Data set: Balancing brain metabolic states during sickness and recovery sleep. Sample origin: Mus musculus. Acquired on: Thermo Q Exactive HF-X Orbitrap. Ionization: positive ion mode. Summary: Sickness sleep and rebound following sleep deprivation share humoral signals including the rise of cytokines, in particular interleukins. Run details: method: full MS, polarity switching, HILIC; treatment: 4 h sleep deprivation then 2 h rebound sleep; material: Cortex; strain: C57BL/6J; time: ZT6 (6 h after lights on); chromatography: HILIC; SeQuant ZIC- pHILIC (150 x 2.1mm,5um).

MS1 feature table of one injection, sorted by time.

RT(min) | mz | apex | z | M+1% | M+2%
8.62 | 469.1969 | 8.7e5 | - | - | -
8.62 | 469.0702 | 8.1e5 | - | - | -
8.62 | 523.1979 | 6.8e5 | - | - | -
8.66 | 230.0956 | 5.1e6 | - | - | -
8.68 | 215.0694 | 4.2e6 | - | - | -
8.68 | 131.6356 | 2.7e6 | - | - | -
8.68 | 132.0471 | 2.4e6 | - | - | -
8.70 | 72.0551 | 2.2e6 | - | - | -
8.70 | 94.0620 | 1.3e6 | - | - | -
8.72 | 87.0553 | 1.1e6 | - | - | -
8.73 | 131.6365 | 5.9e6 | - | - | -
8.73 | 132.5188 | 5.8e6 | - | - | -
8.73 | 65.7853 | 2.0e6 | - | - | -
8.73 | 186.1058 | 1.7e6 | - | - | -
8.75 | 115.0501 | 2.9e6 | - | - | -
8.75 | 65.7858 | 1.7e6 | - | - | -
8.75 | 87.0160 | 1.4e6 | - | - | -
8.77 | 87.0787 | 3.5e6 | - | - | -
8.77 | 264.1429 | 3.4e6 | - | - | -
8.77 | 132.5203 | 2.2e6 | - | - | -
8.77 | 87.0168 | 1.5e6 | - | - | -
8.77 | 238.9429 | 1.2e6 | - | - | -
8.79 | 349.0666 | 2.9e6 | - | - | -
8.79 | 72.0553 | 2.8e6 | - | - | -
8.81 | 666.1313 | 3.3e6 | - | - | -
8.83 | 695.1325 | 4.0e6 | - | - | -
8.83 | 343.1641 | 3.9e6 | - | - | -
8.83 | 350.0743 | 2.4e6 | - | - | -
8.87 | 261.1441 | 5.0e6 | - | - | -
8.87 | 255.1448 | 2.2e6 | - | - | -
8.87 | 349.1170 | 6.3e5 | - | - | -
8.88 | 308.0787 | 2.5e6 | - | - | -
8.88 | 110.0270 | 2.1e6 | - | - | -
8.88 | 100.0756 | 6.1e5 | - | - | -
8.90 | 76.0209 | 6.6e5 | - | - | -
8.92 | 189.1232 | 2.8e6 | - | - | -
8.92 | 100.0215 | 1.9e6 | - | - | -
8.92 | 77.2721 | 6.2e5 | - | - | -
8.92 | 329.0046 | 5.9e5 | - | - | -
8.94 | 233.0588 | 5.4e6 | - | - | -
8.94 | 542.0676 | 5.3e6 | 1 | 19 | -
8.94 | 77.0212 | 5.2e6 | - | - | -
8.94 | 309.0885 | 4.1e6 | - | - | -
8.94 | 77.0220 | 4.0e6 | - | - | -
8.94 | 147.0691 | 2.9e6 | - | - | -
8.94 | 162.0218 | 2.6e6 | - | - | -
8.94 | 291.0640 | 2.5e6 | - | - | -
8.94 | 120.0654 | 2.5e6 | - | - | -
8.94 | 147.0657 | 2.4e6 | - | - | -
8.94 | 428.0361 | 2.0e6 | - | - | -
8.94 | 170.0922 | 2.0e6 | - | - | -
8.94 | 142.0320 | 1.8e6 | - | - | -
8.94 | 524.0570 | 1.7e6 | - | - | -
8.94 | 290.0801 | 1.5e6 | - | - | -
8.94 | 245.0588 | 1.2e6 | - | - | -
8.94 | 73.7891 | 1.2e6 | - | - | -
8.94 | 247.1662 | 7.5e5 | - | - | -
8.94 | 83.1390 | 5.5e5 | - | - | -
8.96 | 130.0452 | 1.8e6 | - | - | -
8.96 | 76.0213 | 6.0e5 | - | - | -
8.98 | 131.0468 | 4.1e6 | - | - | -
8.98 | 454.1591 | 1.5e6 | - | - | -
8.98 | 130.0436 | 1.3e6 | - | - | -
8.98 | 130.0764 | 1.2e6 | - | - | -
9.00 | 130.0618 | 6.0e6 | - | - | -
9.00 | 146.5588 | 1.9e6 | - | - | -
9.00 | 358.1635 | 1.4e6 | - | - | -
9.00 | 94.0651 | 4.7e5 | - | - | -
9.01 | 147.5963 | 2.4e6 | - | - | -
9.01 | 84.0384 | 1.5e6 | - | - | -
9.01 | 129.6196 | 1.2e6 | - | - | -
9.01 | 130.4822 | 1.1e6 | - | - | -
9.03 | 147.0666 | 2.6e6 | - | - | -
9.03 | 112.0392 | 1.2e6 | - | - | -
9.03 | 107.0603 | 7.3e5 | - | - | -
9.05 | 147.0821 | 5.9e6 | - | - | -
9.05 | 330.0724 | 3.2e6 | - | - | -
9.05 | 346.0462 | 7.4e5 | - | - | -
9.07 | 85.0283 | 3.0e6 | - | - | -
9.07 | 147.0863 | 2.7e6 | - | - | -
9.07 | 147.0837 | 2.3e6 | - | - | -
9.07 | 169.0582 | 1.7e6 | - | - | -
9.07 | 85.0413 | 1.1e6 | - | - | -
9.07 | 172.0602 | 7.9e5 | - | - | -
9.09 | 130.0538 | 3.0e6 | - | - | -
9.09 | 131.0338 | 2.2e6 | - | - | -
9.09 | 148.5856 | 1.1e6 | - | - | -
9.09 | 247.1662 | 7.7e5 | - | - | -
9.11 | 154.0740 | 5.2e6 | - | - | -
9.11 | 149.0573 | 4.5e6 | - | - | -
9.11 | 105.0674 | 2.8e6 | - | - | -
9.11 | 190.1184 | 1.8e6 | - | - | -
9.11 | 425.0434 | 1.7e6 | - | - | -
9.11 | 81.0527 | 5.9e5 | - | - | -
9.12 | 490.1756 | 2.9e6 | - | - | -
9.12 | 128.0705 | 2.5e6 | - | - | -
9.12 | 360.1492 | 2.3e6 | - | - | -
9.12 | 295.1129 | 1.9e6 | - | - | -
9.12 | 367.1491 | 1.7e6 | - | - | -
9.12 | 130.1590 | 1.4e6 | - | - | -
9.12 | 170.0421 | 1.4e6 | - | - | -
9.12 | 365.1050 | 1.2e6 | - | - | -
9.12 | 147.5376 | 8.5e5 | - | - | -
9.12 | 351.0323 | 7.8e5 | - | - | -
9.12 | 447.1160 | 5.4e5 | - | - | -
9.12 | 156.1383 | 4.9e5 | - | - | -
9.14 | 82.0650 | 3.3e6 | - | - | -
9.14 | 148.0494 | 1.6e6 | - | - | -
9.14 | 102.0913 | 7.6e5 | - | - | -
9.14 | 104.3800 | 7.3e5 | - | - | -
9.14 | 266.1230 | 6.6e5 | - | - | -
9.14 | 127.1116 | 5.4e5 | - | - | -
9.16 | 315.1577 | 2.9e6 | - | - | -
9.16 | 148.0653 | 2.6e6 | - | - | -
9.16 | 148.0696 | 1.6e6 | - | - | -
9.16 | 133.0737 | 8.3e5 | - | - | -
9.18 | 80.0494 | 5.2e6 | - | - | -
9.18 | 68.0494 | 3.4e6 | - | - | -
9.18 | 207.1337 | 1.3e6 | - | - | -
9.18 | 256.0923 | 1.1e6 | - | - | -
9.18 | 214.0990 | 6.1e5 | - | - | -
9.18 | 213.0941 | 3.9e5 | - | - | -
9.20 | 104.0797 | 6.1e6 | - | - | -
9.20 | 105.0675 | 3.6e6 | - | - | -
9.20 | 87.0375 | 1.3e6 | - | - | -
9.20 | 768.1209 | 1.1e6 | - | - | -
9.20 | 429.0876 | 7.0e5 | - | - | -
9.20 | 87.0500 | 6.4e5 | - | - | -
9.22 | 184.0680 | 4.9e6 | - | - | -
9.22 | 326.0214 | 3.5e6 | - | - | -
9.22 | 206.0550 | 2.5e6 | - | - | -
9.22 | 184.0618 | 1.4e6 | - | - | -
9.22 | 427.1055 | 1.3e6 | - | - | -
9.22 | 395.1605 | 1.2e6 | - | - | -
9.22 | 166.0974 | 7.5e5 | - | - | -
9.22 | 144.9820 | 6.6e5 | - | - | -
9.24 | 177.0543 | 1.1e6 | - | - | -
9.24 | 491.0766 | 9.3e5 | - | - | -
9.24 | 329.0045 | 9.2e5 | - | - | -
9.24 | 147.1144 | 8.2e5 | - | - | -
9.24 | 389.9927 | 5.6e5 | - | - | -
9.26 | 156.0419 | 9.9e5 | - | - | -
9.26 | 176.0338 | 9.4e5 | - | - | -
9.26 | 219.1741 | 6.3e5 | - | - | -
9.26 | 183.3486 | 4.9e5 | - | - | -
9.26 | 184.8015 | 4.9e5 | - | - | -
9.27 | 124.9998 | 5.4e6 | - | - | -
9.27 | 279.1182 | 5.2e6 | - | - | -
9.27 | 176.0485 | 2.0e6 | - | - | -
9.27 | 423.0743 | 1.7e6 | - | - | -
9.27 | 245.1129 | 8.8e5 | - | - | -
9.27 | 157.1223 | 4.8e5 | - | - | -
9.27 | 158.1375 | 3.9e5 | - | - | -
9.29 | 184.0683 | 6.0e6 | - | - | -
9.29 | 176.0497 | 3.7e6 | - | - | -
9.29 | 399.1286 | 3.6e6 | - | - | -
9.29 | 323.1080 | 1.3e6 | - | - | -
9.29 | 265.1027 | 1.1e6 | - | - | -
9.29 | 359.1206 | 6.3e5 | - | - | -
9.29 | 352.1063 | 6.0e5 | - | - | -
9.29 | 195.1226 | 4.1e5 | - | - | -
9.31 | 184.0538 | 5.8e6 | - | - | -
9.31 | 345.1052 | 9.2e5 | - | - | -
9.31 | 544.4565 | 5.5e5 | - | - | -
9.33 | 144.0654 | 5.4e6 | - | - | -
9.33 | 98.0236 | 5.3e6 | - | - | -
9.33 | 198.0524 | 3.2e6 | - | - | -
9.33 | 455.0639 | 1.7e6 | - | - | -
9.33 | 193.0819 | 1.5e6 | - | - | -
9.33 | 646.1737 | 1.4e6 | - | - | -
9.33 | 111.0552 | 1.1e6 | - | - | -
9.33 | 184.0860 | 1.1e6 | - | - | -
9.33 | 99.0076 | 6.2e5 | - | - | -
9.33 | 523.1461 | 5.9e5 | - | - | -
9.33 | 355.2837 | 5.6e5 | - | - | -
9.33 | 358.0113 | 5.1e5 | - | - | -
9.33 | 438.1076 | 4.9e5 | - | - | -
9.35 | 180.0686 | 5.6e6 | - | - | -
9.35 | 251.0870 | 5.0e6 | - | - | -
9.35 | 70.0287 | 4.6e6 | - | - | -
9.35 | 177.0525 | 4.1e6 | - | - | -
9.35 | 351.1028 | 4.1e6 | - | - | -
9.35 | 83.0603 | 2.1e6 | - | - | -
9.35 | 135.0416 | 1.7e6 | - | - | -
9.35 | 439.1040 | 1.7e6 | - | - | -
9.35 | 138.0581 | 1.3e6 | - | - | -
9.35 | 320.0363 | 1.0e6 | - | - | -
9.35 | 365.0119 | 9.9e5 | - | - | -
9.35 | 157.0608 | 9.2e5 | - | - | -
9.35 | 159.0417 | 7.5e5 | - | - | -
9.35 | 151.1116 | 6.1e5 | - | - | -
9.35 | 314.1463 | 5.9e5 | - | - | -
9.37 | 158.0284 | 1.6e6 | - | - | -
9.37 | 158.0604 | 1.4e6 | - | - | -
9.37 | 98.0600 | 9.2e5 | - | - | -
9.37 | 242.0591 | 8.2e5 | - | - | -
9.37 | 230.9907 | 5.7e5 | - | - | -
9.37 | 92.0463 | 4.5e5 | - | - | -
9.38 | 139.0551 | 5.9e6 | - | - | -
9.38 | 110.0569 | 4.5e6 | - | - | -
